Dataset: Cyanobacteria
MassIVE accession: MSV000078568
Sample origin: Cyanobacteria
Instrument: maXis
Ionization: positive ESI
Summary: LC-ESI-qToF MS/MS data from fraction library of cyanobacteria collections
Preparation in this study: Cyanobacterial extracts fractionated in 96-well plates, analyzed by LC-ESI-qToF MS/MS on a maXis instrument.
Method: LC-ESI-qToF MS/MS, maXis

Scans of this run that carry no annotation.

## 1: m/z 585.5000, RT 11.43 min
Mz 583.4307 Int 100
Mz 583.3375 Int 20
Mz 582.8966 Int 34
Mz 582.4026 Int 51
Mz 554.3683 Int 22
Mz 545.3800 Int 20
Mz 543.2673 Int 20
Mz 518.8196 Int 19
Mz 517.9542 Int 19
Mz 489.3805 Int 25
Mz 329.1674 Int 20
Mz 247.0564 Int 21
Mz 246.1126 Int 20
Mz 243.9444 Int 19

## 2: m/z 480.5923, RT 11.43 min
Mz 446.7898 Int 65
Mz 441.2975 Int 100
Mz 439.3582 Int 46
Mz 436.9836 Int 43
Mz 320.8721 Int 83
Mz 287.1019 Int 43
Mz 256.3006 Int 44
Mz 253.0610 Int 48
Mz 243.0810 Int 56
Mz 226.2606 Int 48
Mz 141.1641 Int 48
Mz 130.1216 Int 51
Mz 129.9877 Int 42
Mz 109.1007 Int 47

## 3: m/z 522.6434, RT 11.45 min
Mz 520.5875 Int 100
Mz 520.4403 Int 30
Mz 520.3746 Int 29
Mz 485.8181 Int 24
Mz 456.8351 Int 33
Mz 456.3196 Int 28
Mz 388.8523 Int 44
Mz 385.1873 Int 27
Mz 330.8449 Int 47
Mz 320.8625 Int 61
Mz 268.3009 Int 34
Mz 252.8753 Int 30
Mz 226.9490 Int 33
Mz 184.8890 Int 55

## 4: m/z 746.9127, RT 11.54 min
Mz 744.8316 Int 2
Mz 744.5307 Int 2
Mz 711.3782 Int 18
Mz 710.3819 Int 31
Mz 709.3797 Int 100
Mz 695.3519 Int 3
Mz 694.3552 Int 2
Mz 693.3433 Int 10
Mz 653.3177 Int 3
Mz 487.1822 Int 2
Mz 354.8646 Int 2

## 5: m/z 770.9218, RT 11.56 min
Mz 767.6902 Int 13
Mz 767.6386 Int 13
Mz 767.5469 Int 11
Mz 702.8730 Int 16
Mz 636.8913 Int 11
Mz 634.8137 Int 15
Mz 566.8842 Int 34
Mz 498.9022 Int 53
Mz 473.0700 Int 13
Mz 430.9138 Int 20
Mz 362.9266 Int 43
Mz 360.9581 Int 12
Mz 226.9504 Int 100
Mz 158.9637 Int 48

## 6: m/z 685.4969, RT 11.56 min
Mz 683.6457 Int 10
Mz 683.5209 Int 28
Mz 683.4351 Int 100
Mz 683.3231 Int 10
Mz 650.4432 Int 12
Mz 456.8416 Int 12
Mz 362.9281 Int 16
Mz 299.1537 Int 10
Mz 298.2800 Int 11
Mz 233.1805 Int 11
Mz 226.9508 Int 17
Mz 208.9490 Int 9
Mz 177.1406 Int 9
Mz 122.0949 Int 10

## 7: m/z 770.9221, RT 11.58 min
Mz 767.6703 Int 12
Mz 702.8531 Int 12
Mz 635.8745 Int 13
Mz 634.8774 Int 16
Mz 566.8889 Int 29
Mz 498.9016 Int 44
Mz 437.2254 Int 10
Mz 430.9119 Int 34
Mz 401.2238 Int 10
Mz 362.9204 Int 47
Mz 361.3084 Int 11
Mz 226.9520 Int 100
Mz 158.9629 Int 31
Mz 147.1194 Int 10

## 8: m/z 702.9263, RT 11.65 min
Mz 701.4172 Int 11
Mz 700.5142 Int 8
Mz 699.9877 Int 10
Mz 699.4877 Int 17
Mz 698.9839 Int 22
Mz 698.4897 Int 9
Mz 566.8848 Int 22
Mz 498.9024 Int 22
Mz 431.9145 Int 15
Mz 430.9131 Int 100
Mz 362.9243 Int 38
Mz 294.9377 Int 11
Mz 226.9512 Int 44
Mz 158.9632 Int 19

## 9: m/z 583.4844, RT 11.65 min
Mz 581.6528 Int 19
Mz 581.4397 Int 100
Mz 581.3229 Int 19
Mz 580.6387 Int 31
Mz 553.3344 Int 16
Mz 507.3389 Int 17
Mz 484.3490 Int 20
Mz 483.3396 Int 16
Mz 394.4362 Int 15
Mz 371.2190 Int 16
Mz 331.9687 Int 16
Mz 311.3054 Int 16
Mz 226.9491 Int 42
Mz 109.0947 Int 17

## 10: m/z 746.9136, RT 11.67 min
Mz 743.4459 Int 9
Mz 711.3836 Int 17
Mz 710.3823 Int 25
Mz 709.5884 Int 17
Mz 709.3817 Int 100
Mz 510.7470 Int 9
Mz 341.9970 Int 9
Mz 301.0535 Int 9
Mz 294.9417 Int 11
Mz 266.9691 Int 9
Mz 200.9444 Int 13
Mz 158.9636 Int 11
Mz 119.0900 Int 9
Mz 49.9465 Int 9

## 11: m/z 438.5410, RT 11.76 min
Mz 436.4571 Int 81
Mz 420.3719 Int 84
Mz 376.9706 Int 67
Mz 372.1675 Int 91
Mz 312.3322 Int 62
Mz 273.1342 Int 79
Mz 273.0750 Int 69
Mz 253.8764 Int 69
Mz 232.9761 Int 84
Mz 228.2417 Int 88
Mz 224.0695 Int 71
Mz 214.2166 Int 71
Mz 171.0620 Int 100
Mz 158.9690 Int 97

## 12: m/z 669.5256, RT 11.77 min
Mz 667.3985 Int 54
Mz 624.4431 Int 17
Mz 615.4788 Int 16
Mz 566.8888 Int 15
Mz 537.9158 Int 18
Mz 469.9238 Int 19
Mz 430.9146 Int 45
Mz 363.0182 Int 15
Mz 362.9248 Int 33
Mz 284.2774 Int 16
Mz 265.9622 Int 20
Mz 226.9519 Int 100
Mz 158.9633 Int 34
Mz 156.1461 Int 18

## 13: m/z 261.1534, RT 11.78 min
Mz 259.2219 Int 64
Mz 259.1835 Int 55
Mz 259.1546 Int 53
Mz 259.1127 Int 50
Mz 217.8805 Int 100
Mz 190.9845 Int 62
Mz 132.0841 Int 70

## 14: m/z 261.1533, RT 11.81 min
Mz 259.2755 Int 61
Mz 259.1579 Int 71
Mz 259.0820 Int 100
Mz 249.7384 Int 73
Mz 226.2039 Int 59
Mz 188.9891 Int 90
Mz 158.0213 Int 90
Mz 126.0897 Int 66

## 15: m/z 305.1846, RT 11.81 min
Mz 303.1404 Int 68
Mz 303.1004 Int 67
Mz 231.1062 Int 72
Mz 226.1889 Int 75
Mz 193.0855 Int 63
Mz 193.0302 Int 100

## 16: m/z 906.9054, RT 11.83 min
Mz 904.7656 Int 9
Mz 904.5650 Int 11
Mz 903.5449 Int 10
Mz 903.1201 Int 14
Mz 770.8430 Int 13
Mz 702.8641 Int 18
Mz 634.8799 Int 23
Mz 430.9125 Int 12
Mz 363.7525 Int 12
Mz 362.9249 Int 15
Mz 333.9494 Int 9
Mz 226.9513 Int 100
Mz 200.9506 Int 14
Mz 158.9638 Int 22

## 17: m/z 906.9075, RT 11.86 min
Mz 904.5529 Int 20
Mz 903.5507 Int 19
Mz 838.8563 Int 12
Mz 770.8482 Int 27
Mz 702.8624 Int 29
Mz 634.8778 Int 24
Mz 566.8860 Int 29
Mz 430.9129 Int 47
Mz 362.9260 Int 27
Mz 294.9356 Int 16
Mz 227.9510 Int 10
Mz 226.9493 Int 100
Mz 107.9646 Int 10
Mz 63.0654 Int 12

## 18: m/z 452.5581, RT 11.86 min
Mz 427.3316 Int 58
Mz 414.2638 Int 60
Mz 393.1994 Int 100
Mz 385.1786 Int 53
Mz 371.1699 Int 92
Mz 351.2036 Int 92
Mz 351.0544 Int 72
Mz 321.1218 Int 68
Mz 260.0324 Int 67
Mz 256.2911 Int 77
Mz 238.7287 Int 75
Mz 226.9588 Int 85
Mz 187.0738 Int 65

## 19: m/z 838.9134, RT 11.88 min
Mz 771.8481 Int 8
Mz 770.8456 Int 15
Mz 702.8623 Int 43
Mz 634.8828 Int 20
Mz 602.4822 Int 8
Mz 571.3906 Int 8
Mz 567.9150 Int 8
Mz 566.8932 Int 29
Mz 498.8977 Int 28
Mz 490.9631 Int 8
Mz 430.9134 Int 16
Mz 227.9550 Int 18
Mz 226.9497 Int 100
Mz 158.9638 Int 11

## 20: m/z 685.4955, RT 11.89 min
Mz 683.5173 Int 34
Mz 683.4327 Int 100
Mz 481.0301 Int 12
Mz 430.9164 Int 10
Mz 379.9121 Int 9
Mz 311.2526 Int 10
Mz 307.2244 Int 9
Mz 287.1698 Int 9
Mz 268.3069 Int 12
Mz 268.0690 Int 10
Mz 226.9477 Int 41
Mz 225.0144 Int 10
Mz 160.9647 Int 12
Mz 158.9628 Int 17

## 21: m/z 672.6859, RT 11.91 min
Mz 670.4723 Int 56
Mz 669.9677 Int 63
Mz 669.5145 Int 45
Mz 669.4599 Int 61
Mz 642.4343 Int 50
Mz 498.9160 Int 71
Mz 447.9067 Int 46
Mz 362.9258 Int 100
Mz 311.2953 Int 53
Mz 265.9638 Int 78
Mz 258.0952 Int 50
Mz 226.9568 Int 70
Mz 200.9493 Int 83
Mz 158.9634 Int 63

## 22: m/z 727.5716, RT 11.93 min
Mz 725.6294 Int 12
Mz 725.5182 Int 14
Mz 725.0337 Int 12
Mz 687.4359 Int 23
Mz 686.4343 Int 99
Mz 685.4338 Int 100
Mz 682.4609 Int 9
Mz 657.4216 Int 8
Mz 580.3361 Int 8
Mz 577.5157 Int 7
Mz 430.9130 Int 13
Mz 388.8568 Int 9
Mz 242.9512 Int 7
Mz 226.9522 Int 32

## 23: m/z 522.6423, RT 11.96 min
Mz 520.5826 Int 16
Mz 490.3163 Int 7
Mz 485.2901 Int 7
Mz 481.5771 Int 5
Mz 481.5184 Int 20
Mz 480.7258 Int 6
Mz 480.5133 Int 100
Mz 455.2906 Int 6
Mz 282.9334 Int 6
Mz 252.8785 Int 6
Mz 226.9503 Int 7
Mz 216.9269 Int 5
Mz 202.8980 Int 5
Mz 184.8904 Int 8

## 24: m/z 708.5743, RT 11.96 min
Mz 666.4574 Int 11
Mz 665.4677 Int 14
Mz 664.4542 Int 26
Mz 663.4507 Int 69
Mz 607.3944 Int 18
Mz 552.3329 Int 26
Mz 551.3270 Int 56
Mz 496.2704 Int 40
Mz 495.2666 Int 100
Mz 441.2123 Int 7
Mz 440.2085 Int 13
Mz 439.2018 Int 27
Mz 226.9538 Int 12
Mz 200.9494 Int 7

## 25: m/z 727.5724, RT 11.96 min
Mz 688.4415 Int 3
Mz 687.4426 Int 14
Mz 686.4395 Int 66
Mz 685.4373 Int 100
Mz 226.9504 Int 2
Mz 119.0840 Int 3

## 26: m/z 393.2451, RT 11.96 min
Mz 391.3193 Int 22
Mz 391.1964 Int 42
Mz 390.2289 Int 25
Mz 390.0304 Int 34
Mz 355.0270 Int 28
Mz 336.2839 Int 29
Mz 326.9445 Int 30
Mz 320.0398 Int 34
Mz 318.2017 Int 30
Mz 226.9503 Int 52
Mz 158.9649 Int 100

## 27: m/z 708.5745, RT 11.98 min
Mz 665.4594 Int 6
Mz 664.4597 Int 32
Mz 663.4528 Int 72
Mz 608.3915 Int 11
Mz 607.3902 Int 12
Mz 553.3315 Int 4
Mz 552.3317 Int 22
Mz 551.3298 Int 48
Mz 497.2708 Int 7
Mz 496.2689 Int 28
Mz 495.2662 Int 100
Mz 440.2068 Int 5
Mz 439.2020 Int 25
Mz 226.9515 Int 6

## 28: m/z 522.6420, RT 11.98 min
Mz 520.5799 Int 23
Mz 519.5712 Int 11
Mz 519.4702 Int 11
Mz 488.8152 Int 10
Mz 481.5121 Int 25
Mz 480.5134 Int 100
Mz 455.3084 Int 11
Mz 349.1714 Int 9
Mz 318.8659 Int 10
Mz 270.3166 Int 16
Mz 256.2565 Int 9
Mz 252.8885 Int 9
Mz 184.8872 Int 12
Mz 127.0395 Int 10

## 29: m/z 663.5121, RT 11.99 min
Mz 661.4576 Int 32
Mz 608.3990 Int 28
Mz 607.3945 Int 37
Mz 496.2722 Int 53
Mz 495.2665 Int 100
Mz 484.3281 Int 21
Mz 440.2037 Int 35
Mz 439.2004 Int 77
Mz 384.1350 Int 24
Mz 383.1429 Int 27
Mz 362.9249 Int 44
Mz 226.9528 Int 40
Mz 197.8777 Int 19
Mz 158.9623 Int 77

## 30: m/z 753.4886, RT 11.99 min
Mz 751.5915 Int 7
Mz 751.4316 Int 7
Mz 711.3814 Int 19
Mz 710.3806 Int 14
Mz 709.3895 Int 9
Mz 688.4498 Int 12
Mz 687.4422 Int 12
Mz 686.4406 Int 50
Mz 685.4368 Int 100
Mz 498.9074 Int 8
Mz 462.8517 Int 11
Mz 441.2935 Int 10
Mz 226.9474 Int 31
Mz 158.9621 Int 9

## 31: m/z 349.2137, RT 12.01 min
Mz 347.2907 Int 100
Mz 347.2192 Int 77
Mz 347.1555 Int 63
Mz 347.1268 Int 45
Mz 347.0312 Int 71
Mz 216.9201 Int 70
Mz 215.1533 Int 70
Mz 209.1904 Int 98

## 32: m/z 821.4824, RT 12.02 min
Mz 819.6270 Int 7
Mz 819.5587 Int 8
Mz 687.4345 Int 9
Mz 686.4401 Int 22
Mz 685.4351 Int 100
Mz 430.9166 Int 9
Mz 397.2547 Int 7
Mz 362.9276 Int 9
Mz 275.1795 Int 8
Mz 227.0756 Int 9
Mz 226.9479 Int 23
Mz 164.1412 Int 8
Mz 163.1229 Int 14
Mz 146.0988 Int 8

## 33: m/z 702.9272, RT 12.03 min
Mz 701.4073 Int 64
Mz 699.9924 Int 7
Mz 663.4546 Int 100
Mz 607.3830 Int 12
Mz 566.8845 Int 24
Mz 498.8986 Int 26
Mz 495.2637 Int 43
Mz 439.2007 Int 10
Mz 431.9189 Int 8
Mz 430.9135 Int 56
Mz 362.9254 Int 36
Mz 294.9374 Int 13
Mz 226.9501 Int 35
Mz 158.9632 Int 23

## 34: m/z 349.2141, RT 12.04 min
Mz 347.2571 Int 68
Mz 347.2154 Int 57
Mz 347.1023 Int 79
Mz 279.1453 Int 67
Mz 259.7658 Int 100
Mz 218.1705 Int 71
Mz 208.8277 Int 70
Mz 76.1101 Int 98

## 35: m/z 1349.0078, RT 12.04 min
Mz 1314.7811 Int 4
Mz 1299.9071 Int 5
Mz 975.8547 Int 5
Mz 732.8297 Int 5
Mz 702.8706 Int 6
Mz 687.4298 Int 9
Mz 686.4369 Int 45
Mz 685.4370 Int 100
Mz 566.8912 Int 10
Mz 447.8964 Int 5
Mz 362.9239 Int 4
Mz 298.9602 Int 5
Mz 280.8904 Int 5
Mz 226.9478 Int 6

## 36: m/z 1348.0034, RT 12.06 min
Mz 1018.7553 Int 6
Mz 688.1066 Int 6
Mz 687.4355 Int 9
Mz 686.4329 Int 44
Mz 685.4353 Int 100
Mz 514.0079 Int 6
Mz 491.3949 Int 6
Mz 430.9089 Int 15
Mz 420.8847 Int 7
Mz 362.9254 Int 17
Mz 301.0013 Int 6
Mz 246.9315 Int 7
Mz 226.9499 Int 22
Mz 209.0437 Int 6

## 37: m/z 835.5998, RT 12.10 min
Mz 770.8538 Int 13
Mz 702.8668 Int 34
Mz 686.4423 Int 12
Mz 685.4356 Int 9
Mz 634.8809 Int 22
Mz 566.8923 Int 29
Mz 501.8135 Int 9
Mz 430.9128 Int 19
Mz 308.1532 Int 11
Mz 297.2465 Int 10
Mz 294.9414 Int 17
Mz 226.9510 Int 100
Mz 173.0784 Int 68
Mz 158.9619 Int 13

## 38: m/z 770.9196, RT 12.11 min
Mz 766.6438 Int 12
Mz 634.8693 Int 18
Mz 566.8917 Int 53
Mz 498.9012 Int 48
Mz 441.2672 Int 13
Mz 430.9136 Int 62
Mz 362.9247 Int 34
Mz 294.9374 Int 21
Mz 265.9615 Int 22
Mz 228.9591 Int 12
Mz 226.9500 Int 100
Mz 158.9649 Int 37
Mz 129.9881 Int 13
Mz 108.0792 Int 23

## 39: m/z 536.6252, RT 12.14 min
Mz 533.8179 Int 65
Mz 520.5436 Int 63
Mz 495.5354 Int 65
Mz 494.5298 Int 60
Mz 494.3681 Int 55
Mz 493.5543 Int 59
Mz 492.5516 Int 100
Mz 467.1973 Int 61
Mz 418.4464 Int 54
Mz 402.9351 Int 64
Mz 286.3268 Int 54
Mz 285.2972 Int 77
Mz 227.9642 Int 52
Mz 226.9502 Int 71

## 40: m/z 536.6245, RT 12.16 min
Mz 494.5283 Int 40
Mz 471.8100 Int 29
Mz 453.7932 Int 44
Mz 431.9007 Int 30
Mz 422.9148 Int 34
Mz 336.9266 Int 43
Mz 285.2896 Int 44
Mz 284.2934 Int 73
Mz 265.9570 Int 77
Mz 226.9478 Int 65
Mz 196.9814 Int 30
Mz 158.9682 Int 27
Mz 156.1798 Int 40
Mz 129.9850 Int 100

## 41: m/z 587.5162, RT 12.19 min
Mz 585.3008 Int 49
Mz 584.8347 Int 34
Mz 572.4334 Int 58
Mz 571.4352 Int 100
Mz 552.2933 Int 32
Mz 551.3162 Int 35
Mz 519.4377 Int 39
Mz 517.2332 Int 36
Mz 471.3783 Int 32
Mz 471.3405 Int 32
Mz 319.1448 Int 35
Mz 318.9599 Int 36
Mz 249.9108 Int 35
Mz 108.9426 Int 40

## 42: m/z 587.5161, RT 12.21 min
Mz 585.4368 Int 27
Mz 585.3095 Int 18
Mz 571.4283 Int 100
Mz 567.4248 Int 18
Mz 554.3735 Int 21
Mz 544.3910 Int 19
Mz 516.3887 Int 17
Mz 460.8144 Int 18
Mz 419.1514 Int 20
Mz 373.4191 Int 21
Mz 335.1830 Int 36
Mz 226.9524 Int 44
Mz 223.0809 Int 22
Mz 114.0874 Int 22

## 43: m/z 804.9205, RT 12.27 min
Mz 801.4942 Int 14
Mz 734.8114 Int 11
Mz 673.6342 Int 14
Mz 666.8209 Int 12
Mz 634.8779 Int 17
Mz 566.8951 Int 18
Mz 498.9113 Int 34
Mz 432.9174 Int 17
Mz 430.9162 Int 12
Mz 362.9260 Int 18
Mz 336.9226 Int 11
Mz 265.9635 Int 19
Mz 226.9511 Int 100
Mz 146.1274 Int 12

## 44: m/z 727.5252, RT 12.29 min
Mz 687.4457 Int 24
Mz 686.4413 Int 48
Mz 685.4321 Int 100
Mz 430.9227 Int 15
Mz 395.2307 Int 8
Mz 377.2825 Int 8
Mz 349.1852 Int 8
Mz 320.8593 Int 12
Mz 273.6994 Int 11
Mz 250.1664 Int 11
Mz 226.9490 Int 15
Mz 217.1197 Int 8
Mz 191.1546 Int 8
Mz 147.9692 Int 7

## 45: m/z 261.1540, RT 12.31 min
Mz 259.2690 Int 65
Mz 259.1472 Int 84
Mz 259.1111 Int 84
Mz 259.0787 Int 86
Mz 241.0898 Int 61
Mz 237.7947 Int 65
Mz 219.1005 Int 68
Mz 208.1352 Int 84
Mz 178.0898 Int 82
Mz 122.9406 Int 100
Mz 107.9707 Int 81
Mz 51.9938 Int 95

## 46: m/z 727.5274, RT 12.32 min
Mz 687.4443 Int 31
Mz 686.4342 Int 35
Mz 685.6700 Int 7
Mz 685.4312 Int 100
Mz 684.4042 Int 7
Mz 645.3609 Int 8
Mz 592.3533 Int 7
Mz 524.8387 Int 7
Mz 509.1458 Int 10
Mz 428.0804 Int 7
Mz 357.2150 Int 6
Mz 321.1715 Int 7
Mz 294.9376 Int 7
Mz 252.8710 Int 7

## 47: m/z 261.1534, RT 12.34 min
Mz 259.2184 Int 77
Mz 259.1704 Int 56
Mz 259.1183 Int 100
Mz 259.0839 Int 62
Mz 259.0198 Int 58
Mz 258.2740 Int 61
Mz 243.1747 Int 59
Mz 217.1171 Int 72
Mz 190.9815 Int 83
Mz 163.7950 Int 56
Mz 67.9289 Int 98

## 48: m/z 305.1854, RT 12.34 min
Mz 303.1438 Int 100
Mz 263.1230 Int 49
Mz 235.1480 Int 80
Mz 197.0942 Int 54

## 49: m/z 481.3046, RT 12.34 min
Mz 479.2533 Int 49
Mz 478.5305 Int 51
Mz 449.2635 Int 100
Mz 441.2878 Int 51
Mz 371.1620 Int 48
Mz 347.1247 Int 58
Mz 343.2201 Int 68
Mz 242.9233 Int 58
Mz 191.0063 Int 56

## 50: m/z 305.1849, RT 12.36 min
Mz 303.1346 Int 100
Mz 251.7814 Int 79
Mz 249.1168 Int 81
Mz 116.1247 Int 77
Mz 103.0569 Int 92

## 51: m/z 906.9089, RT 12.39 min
Mz 903.5692 Int 13
Mz 770.8458 Int 14
Mz 705.8758 Int 9
Mz 704.8503 Int 11
Mz 702.8629 Int 27
Mz 634.8724 Int 20
Mz 437.1585 Int 10
Mz 431.9156 Int 11
Mz 430.9142 Int 20
Mz 362.9259 Int 52
Mz 294.9375 Int 13
Mz 227.9703 Int 9
Mz 226.9502 Int 100
Mz 158.9648 Int 27

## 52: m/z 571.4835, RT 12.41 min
Mz 569.4628 Int 20
Mz 569.3138 Int 100
Mz 543.4467 Int 21
Mz 515.3730 Int 60
Mz 500.3367 Int 27
Mz 499.3332 Int 20
Mz 489.4151 Int 17
Mz 471.7634 Int 15
Mz 445.6793 Int 17
Mz 439.1433 Int 16
Mz 303.1095 Int 16
Mz 294.9330 Int 23
Mz 226.9533 Int 28
Mz 160.9743 Int 21

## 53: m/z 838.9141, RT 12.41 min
Mz 771.4819 Int 12
Mz 770.8450 Int 11
Mz 703.8577 Int 14
Mz 702.8657 Int 30
Mz 634.8739 Int 23
Mz 571.4223 Int 9
Mz 566.8834 Int 28
Mz 498.9047 Int 13
Mz 430.9090 Int 19
Mz 362.9274 Int 33
Mz 294.9376 Int 11
Mz 228.9551 Int 9
Mz 226.9491 Int 100
Mz 158.9616 Int 20

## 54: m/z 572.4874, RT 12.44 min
Mz 570.4086 Int 31
Mz 570.3113 Int 70
Mz 569.3112 Int 49
Mz 553.2770 Int 30
Mz 516.5419 Int 29
Mz 515.3616 Int 100
Mz 499.3369 Int 73
Mz 465.1476 Int 28
Mz 362.9289 Int 38
Mz 353.0932 Int 29
Mz 343.0866 Int 37
Mz 259.0256 Int 31
Mz 256.1031 Int 34
Mz 232.9826 Int 29

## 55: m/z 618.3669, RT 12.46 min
Mz 579.2833 Int 42
Mz 578.2916 Int 33
Mz 577.2858 Int 74
Mz 524.2211 Int 30
Mz 523.2155 Int 63
Mz 521.2217 Int 100
Mz 336.0634 Int 21
Mz 335.0656 Int 32
Mz 334.0677 Int 29
Mz 333.0656 Int 87
Mz 317.0511 Int 46
Mz 316.0589 Int 32
Mz 315.0576 Int 71
Mz 226.9503 Int 24

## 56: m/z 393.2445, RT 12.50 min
Mz 391.1901 Int 25
Mz 372.4349 Int 30
Mz 326.8786 Int 34
Mz 261.1312 Int 35
Mz 226.9505 Int 100
Mz 219.0653 Int 31
Mz 204.0128 Int 39
Mz 181.0448 Int 30
Mz 158.9633 Int 80

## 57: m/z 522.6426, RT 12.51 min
Mz 520.5770 Int 69
Mz 519.4378 Int 50
Mz 503.2995 Int 41
Mz 480.5092 Int 38
Mz 456.8287 Int 38
Mz 453.5302 Int 45
Mz 359.1484 Int 38
Mz 336.9298 Int 39
Mz 330.8437 Int 40
Mz 270.3144 Int 76
Mz 227.9529 Int 44
Mz 226.9522 Int 100
Mz 216.9191 Int 54
Mz 184.8877 Int 69
